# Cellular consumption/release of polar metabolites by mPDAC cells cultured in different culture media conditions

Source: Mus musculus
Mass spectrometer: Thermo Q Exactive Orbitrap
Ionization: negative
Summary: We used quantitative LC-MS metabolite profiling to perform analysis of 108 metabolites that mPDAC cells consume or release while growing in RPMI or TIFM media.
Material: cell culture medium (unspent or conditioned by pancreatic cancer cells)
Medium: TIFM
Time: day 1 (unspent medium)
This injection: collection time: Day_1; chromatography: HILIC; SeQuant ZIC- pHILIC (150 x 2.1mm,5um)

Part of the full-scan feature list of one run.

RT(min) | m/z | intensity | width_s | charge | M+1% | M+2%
10.84 | 323.031 | 6.8e5 | 13 | 1 | 12 | -
10.84 | 180.043 | 3.7e5 | 12 | - | - | -
10.86 | 73.030 | 3.9e5 | 11 | - | - | -
10.86 | 251.006 | 2.8e5 | 11 | - | - | -
10.88 | 147.031 | 1.6e7 | 8 | 1 | 5 | 1
10.88 | 117.020 | 1.5e7 | 9 | 1 | 4 | 1
10.88 | 84.010 | 2.9e6 | 13 | - | - | -
10.88 | 100.986 | 4.5e5 | 111 | - | - | -
10.90 | 112.053 | 2.3e6 | 32 | 1 | 4 | -
10.90 | 98.968 | 5.6e5 | 8 | - | - | -
10.92 | 76.971 | 3.8e5 | 8 | - | - | -
10.98 | 172.959 | 4.8e6 | 11 | - | - | -
10.98 | 173.959 | 4.6e5 | 11 | 1 | 12 | -
10.98 | 232.927 | 4.5e5 | 11 | - | - | -
10.98 | 154.949 | 2.9e5 | 12 | - | - | -
10.98 | 174.956 | 2.8e5 | 11 | - | - | -
11.00 | 84.010 | 2.6e6 | 5 | - | - | -
11.00 | 95.981 | 7.1e5 | 7 | - | - | -
11.00 | 235.955 | 4.6e5 | 14 | - | - | -
11.00 | 208.936 | 4.0e5 | 12 | - | - | -
11.00 | 76.971 | 3.4e5 | 17 | - | - | -
11.04 | 98.968 | 4.9e5 | 12 | - | - | -
11.08 | 239.019 | 6.8e5 | 11 | 1 | 7 | 9
11.08 | 247.033 | 5.7e5 | 10 | - | - | -
11.08 | 318.982 | 3.9e5 | 10 | 1 | 9 | 6
11.10 | 145.015 | 1.5e7 | 7 | 1 | 5 | 1
11.10 | 150.032 | 5.8e6 | 8 | - | - | -
11.10 | 101.025 | 1.2e6 | 10 | 1 | 4 | -
11.10 | 164.040 | 3.3e5 | 11 | 1 | 12 | -
11.10 | 105.039 | 3.2e5 | 8 | - | - | -
11.10 | 78.960 | 2.9e5 | 6 | - | - | -
11.10 | 160.027 | 2.8e5 | 10 | - | - | -
11.14 | 229.014 | 3.4e6 | 11 | 1 | 5 | 1
11.14 | 306.992 | 5.6e5 | 7 | 1 | 8 | -
11.14 | 191.021 | 5.3e5 | 18 | - | - | -
11.14 | 402.981 | 3.7e5 | 7 | 1 | 14 | 4
11.14 | 384.970 | 3.5e5 | 6 | 1 | 11 | -
11.16 | 140.013 | 9.0e6 | 11 | 1 | 2 | 1
11.16 | 84.010 | 3.1e6 | 26 | - | - | -
11.16 | 252.926 | 3.6e5 | 5 | - | - | -
11.16 | 459.035 | 3.4e5 | 5 | - | - | -
11.18 | 326.992 | 1.5e6 | 7 | 1 | 7 | 3
11.20 | 78.960 | 1.1e6 | 6 | - | - | -
11.20 | 237.991 | 4.7e5 | 10 | - | - | -
11.22 | 334.882 | 2.9e5 | 30 | - | - | -
11.22 | 424.969 | 2.8e5 | 10 | - | - | -
11.26 | 196.897 | 3.0e5 | 14 | - | - | -
11.28 | 176.937 | 2.4e6 | 11 | - | - | -
11.30 | 96.970 | 2.9e7 | 11 | 1 | 0 | 1
11.30 | 194.948 | 1.2e7 | 11 | 1 | 0 | 2
11.30 | 292.926 | 6.0e6 | 11 | 1 | 1 | 2
11.30 | 390.904 | 1.1e6 | 11 | - | - | -
11.30 | 512.827 | 3.3e5 | 12 | - | - | -
11.32 | 133.015 | 3.2e7 | 4 | 1 | 7 | -
11.32 | 488.881 | 3.0e5 | 11 | - | - | -
11.34 | 137.029 | 8.7e6 | 4 | - | - | -
11.36 | 228.085 | 2.7e5 | 14 | - | - | -
11.40 | 133.008 | 4.2e5 | 7 | - | - | -
11.42 | 230.993 | 2.2e6 | 14 | 1 | 5 | -
11.44 | 133.015 | 1.6e8 | 12 | 1 | 4 | 1
11.44 | 115.005 | 4.6e6 | 12 | 1 | 4 | 1
11.44 | 119.018 | 7.7e5 | 12 | - | - | -
11.44 | 136.025 | 6.3e5 | 13 | - | - | -
11.44 | 235.006 | 3.2e5 | 16 | - | - | -
11.46 | 137.029 | 2.5e7 | 12 | - | - | -
11.46 | 275.024 | 8.1e5 | 10 | 1 | 8 | -
11.46 | 71.014 | 3.5e5 | 14 | - | - | -
11.46 | 279.037 | 2.7e5 | 8 | - | - | -
11.50 | 133.002 | 5.0e5 | 5 | - | - | -
11.52 | 259.024 | 6.6e5 | 20 | 1 | 9 | -
11.52 | 133.029 | 3.8e5 | 6 | - | - | -
11.52 | 132.999 | 3.6e5 | 6 | - | - | -
11.54 | 94.981 | 5.3e6 | 14 | - | - | -
11.54 | 321.066 | 3.4e5 | 10 | 1 | 11 | -
11.56 | 179.058 | 4.7e6 | 14 | 1 | 6 | -
11.56 | 316.957 | 3.3e5 | 14 | - | - | -
11.62 | 84.010 | 2.6e6 | 19 | - | - | -
11.62 | 254.915 | 1.3e6 | 18 | - | - | -
11.62 | 277.035 | 4.2e5 | 12 | - | - | -
11.66 | 314.883 | 4.6e5 | 16 | - | - | -
11.66 | 314.968 | 4.4e5 | 25 | - | - | -
11.76 | 174.948 | 1.8e6 | 22 | - | - | -
11.76 | 128.036 | 1.7e6 | 7 | - | - | -
11.78 | 348.915 | 7.1e5 | 19 | 1 | 15 | -
11.78 | 236.990 | 5.1e5 | 27 | - | - | -
11.80 | 252.926 | 1.6e6 | 39 | - | - | -
11.80 | 330.905 | 6.8e5 | 36 | 1 | 15 | -
11.80 | 234.916 | 4.0e5 | 39 | - | - | -
11.80 | 426.893 | 3.3e5 | 19 | 1 | 21 | 12
11.80 | 312.894 | 3.2e5 | 22 | - | - | -
11.82 | 270.937 | 3.4e5 | 19 | - | - | -
11.88 | 94.981 | 6.6e6 | 22 | - | - | -
11.88 | 100.986 | 4.1e5 | 64 | - | - | -
11.88 | 187.997 | 3.0e5 | 21 | - | - | -
11.92 | 84.010 | 2.3e6 | 17 | - | - | -
11.92 | 128.036 | 1.5e6 | 10 | - | - | -
11.92 | 262.965 | 6.1e5 | 21 | 1 | 3 | -
11.92 | 132.031 | 4.1e5 | 24 | - | - | -
11.94 | 175.038 | 1.0e6 | 13 | - | - | -
11.96 | 184.987 | 4.2e6 | 19 | 1 | 3 | 1
11.96 | 425.084 | 1.3e6 | 15 | 1 | 13 | 8
11.98 | 259.025 | 2.5e6 | 15 | 1 | 6 | 2
11.98 | 340.943 | 3.5e5 | 19 | - | - | -
11.98 | 366.940 | 2.8e5 | 13 | 1 | 17 | -
11.98 | 288.962 | 2.7e5 | 13 | 1 | 8 | -
12.02 | 104.000 | 8.7e5 | 38 | - | - | -
12.02 | 432.991 | 4.2e5 | 17 | 1 | 15 | -
12.02 | 337.003 | 3.5e5 | 16 | 1 | 8 | -
12.04 | 94.981 | 7.8e6 | 16 | - | - | -
12.20 | 194.908 | 4.2e5 | 57 | - | - | -
12.22 | 172.959 | 3.0e6 | 30 | - | - | -
12.24 | 232.927 | 4.0e5 | 34 | - | - | -
12.26 | 173.959 | 3.1e5 | 34 | 1 | 13 | -
12.28 | 104.000 | 7.6e5 | 24 | - | - | -
12.28 | 100.986 | 4.7e5 | 16 | - | - | -
12.36 | 418.921 | 3.0e5 | 15 | 1 | 19 | 9
12.38 | 166.976 | 9.3e6 | 13 | 1 | 3 | 1
12.38 | 94.981 | 8.3e6 | 6 | - | - | -
12.38 | 244.954 | 2.4e6 | 13 | 1 | 2 | 3
12.38 | 78.960 | 1.0e6 | 8 | - | - | -
12.38 | 322.933 | 9.1e5 | 15 | - | - | -
12.38 | 340.943 | 5.1e5 | 15 | 1 | 11 | 9
12.42 | 84.010 | 2.1e6 | 18 | - | - | -
12.44 | 611.152 | 8.2e5 | 13 | 1 | 25 | 10
12.44 | 305.071 | 4.9e5 | 13 | 2 | 26 | -
12.54 | 310.905 | 3.0e5 | 12 | - | - | -
12.59 | 95.981 | 3.8e5 | 65 | - | - | -
12.63 | 270.928 | 5.8e5 | 7 | - | - | -
12.63 | 111.010 | 5.0e5 | 4 | - | - | -
12.71 | 96.961 | 1.3e6 | 14 | - | - | -
12.73 | 129.020 | 4.0e6 | 6 | - | - | -
12.73 | 294.996 | 2.9e6 | 17 | - | - | -
12.73 | 372.974 | 2.2e6 | 12 | 1 | 14 | 5
12.73 | 96.970 | 1.3e6 | 11 | - | - | -
12.73 | 194.929 | 9.1e5 | 7 | - | - | -
12.73 | 293.999 | 7.1e5 | 18 | - | - | -
12.73 | 371.978 | 5.7e5 | 12 | - | - | -
12.75 | 288.989 | 8.9e5 | 7 | 1 | 5 | -
12.77 | 85.030 | 6.0e5 | 8 | - | - | -
12.77 | 87.009 | 5.9e5 | 10 | - | - | -
12.77 | 179.031 | 4.7e5 | 12 | - | - | -
12.79 | 173.011 | 1.7e7 | 13 | 1 | 6 | 1
12.79 | 129.020 | 4.1e6 | 6 | 1 | 5 | -
12.81 | 191.021 | 1.7e8 | 19 | 1 | 7 | 1
12.81 | 197.041 | 6.0e6 | 19 | - | - | -
12.81 | 84.010 | 2.1e6 | 16 | - | - | -
12.83 | 111.010 | 2.7e6 | 12 | 1 | 5 | -
12.83 | 98.968 | 3.4e5 | 31 | - | - | -
12.85 | 191.018 | 3.8e6 | 7 | - | - | -
12.85 | 191.030 | 1.2e6 | 17 | - | - | -
12.86 | 94.981 | 9.8e6 | 32 | - | - | -
12.88 | 191.045 | 4.8e5 | 7 | - | - | -
12.88 | 191.033 | 4.5e5 | 18 | - | - | -
12.88 | 190.994 | 3.4e5 | 13 | - | - | -
12.90 | 191.029 | 7.1e5 | 18 | - | - | -
12.92 | 212.061 | 1.0e6 | 13 | - | - | -
13.04 | 131.084 | 1.2e6 | 13 | 1 | 5 | -
13.06 | 96.971 | 1.4e6 | 187 | - | - | -
13.06 | 95.981 | 4.4e5 | 27 | - | - | -
13.12 | 172.959 | 5.4e6 | 12 | - | - | -
13.12 | 84.010 | 2.0e6 | 28 | - | - | -
13.16 | 104.000 | 5.8e5 | 7 | - | - | -
13.18 | 95.981 | 4.5e5 | 7 | - | - | -
13.20 | 96.978 | 3.2e5 | 78 | - | - | -
13.24 | 95.981 | 4.6e5 | 4 | - | - | -
13.30 | 104.000 | 5.5e5 | 18 | - | - | -
13.30 | 76.971 | 3.0e5 | 19 | - | - | -
13.32 | 100.986 | 5.1e5 | 23 | - | - | -
13.34 | 128.036 | 5.8e5 | 10 | - | - | -
13.36 | 94.981 | 1.1e7 | 11 | - | - | -
13.39 | 249.027 | 3.0e5 | 12 | 1 | 11 | -
13.49 | 172.959 | 5.7e6 | 24 | - | - | -
13.49 | 76.971 | 2.9e5 | 11 | - | - | -
13.55 | 134.037 | 3.5e5 | 12 | - | - | -
13.55 | 179.031 | 3.3e5 | 13 | - | - | -
13.57 | 112.053 | 4.3e5 | 70 | - | - | -
13.61 | 104.000 | 5.2e5 | 68 | - | - | -
13.65 | 76.971 | 3.0e5 | 13 | - | - | -
13.67 | 94.981 | 1.1e7 | 11 | - | - | -
13.71 | 84.010 | 1.6e6 | 21 | - | - | -
13.77 | 100.986 | 4.7e5 | 13 | - | - | -
13.81 | 95.981 | 5.3e5 | 35 | - | - | -
13.89 | 84.010 | 1.8e6 | 13 | - | - | -
13.91 | 172.959 | 7.0e6 | 21 | - | - | -
13.97 | 100.986 | 5.0e5 | 13 | - | - | -
13.97 | 76.971 | 3.2e5 | 13 | - | - | -
13.99 | 94.981 | 1.2e7 | 12 | - | - | -
13.99 | 128.036 | 4.8e5 | 54 | - | - | -
14.01 | 84.010 | 1.5e6 | 13 | - | - | -
14.05 | 95.981 | 5.5e5 | 16 | - | - | -
14.05 | 319.066 | 2.7e5 | 18 | 1 | 11 | 6
14.09 | 172.959 | 8.7e6 | 25 | 1 | 0 | -
14.09 | 145.099 | 1.0e6 | 17 | 1 | 6 | -
14.25 | 100.986 | 5.2e5 | 6 | - | - | -
14.25 | 76.971 | 3.0e5 | 19 | - | - | -
14.27 | 98.968 | 2.9e5 | 124 | - | - | -
14.31 | 84.010 | 1.6e6 | 14 | - | - | -
14.42 | 100.986 | 4.6e5 | 13 | - | - | -
14.44 | 76.971 | 3.5e5 | 16 | - | - | -
14.46 | 100.986 | 5.1e5 | 13 | - | - | -
14.48 | 172.959 | 7.6e6 | 8 | - | - | -
14.53 | 94.981 | 1.2e7 | 11 | - | - | -
14.53 | 116.929 | 9.8e5 | 20 | - | - | -
14.55 | 95.981 | 5.5e5 | 12 | - | - | -
14.57 | 76.971 | 3.6e5 | 7 | - | - | -
14.61 | 84.010 | 1.5e6 | 30 | - | - | -
14.63 | 172.959 | 9.1e6 | 14 | - | - | -
14.65 | 179.126 | 2.7e6 | 19 | - | - | -
14.71 | 104.000 | 4.4e5 | 26 | - | - | -
14.75 | 94.981 | 1.2e7 | 29 | - | - | -
14.75 | 76.971 | 3.2e5 | 11 | - | - | -
14.81 | 95.981 | 5.6e5 | 18 | - | - | -
14.89 | 76.971 | 3.3e5 | 5 | - | - | -
14.95 | 100.986 | 4.9e5 | 23 | - | - | -
14.97 | 76.971 | 3.3e5 | 14 | - | - | -
15.01 | 84.010 | 1.3e6 | 5 | - | - | -
15.03 | 95.981 | 5.4e5 | 13 | - | - | -
15.05 | 100.986 | 5.0e5 | 14 | - | - | -
15.17 | 94.981 | 1.2e7 | 17 | - | - | -
15.17 | 104.000 | 3.8e5 | 12 | - | - | -
15.28 | 273.885 | 2.8e5 | 61 | - | - | -
15.34 | 94.981 | 1.3e7 | 11 | - | - | -
15.34 | 194.908 | 7.3e6 | 67 | - | - | -
15.34 | 116.930 | 2.7e6 | 63 | - | - | -
15.34 | 100.986 | 5.5e5 | 15 | - | - | -
15.34 | 95.981 | 5.2e5 | 21 | - | - | -
15.38 | 84.010 | 1.4e6 | 34 | - | - | -
15.38 | 272.885 | 1.4e6 | 63 | - | - | -
15.38 | 195.908 | 1.1e6 | 60 | - | - | -
15.38 | 192.913 | 3.3e5 | 60 | - | - | -
15.46 | 100.986 | 5.0e5 | 7 | - | - | -
15.64 | 94.981 | 1.2e7 | 18 | - | - | -
15.64 | 95.981 | 5.5e5 | 18 | - | - | -
15.64 | 100.986 | 5.0e5 | 10 | - | - | -
15.64 | 76.971 | 3.2e5 | 11 | - | - | -
15.68 | 84.010 | 1.3e6 | 10 | - | - | -
15.80 | 84.010 | 1.2e6 | 24 | - | - | -
15.96 | 94.981 | 1.1e7 | 11 | - | - | -
16.03 | 95.981 | 5.1e5 | 16 | - | - | -
16.11 | 172.959 | 5.3e6 | 13 | - | - | -
16.11 | 76.971 | 3.3e5 | 24 | - | - | -
16.29 | 116.930 | 9.0e5 | 21 | - | - | -
16.29 | 76.971 | 3.1e5 | 6 | - | - | -
16.31 | 100.986 | 5.2e5 | 12 | - | - | -
16.35 | 84.010 | 1.1e6 | 6 | - | - | -
16.39 | 172.959 | 5.8e6 | 15 | - | - | -
16.39 | 76.971 | 3.5e5 | 7 | - | - | -
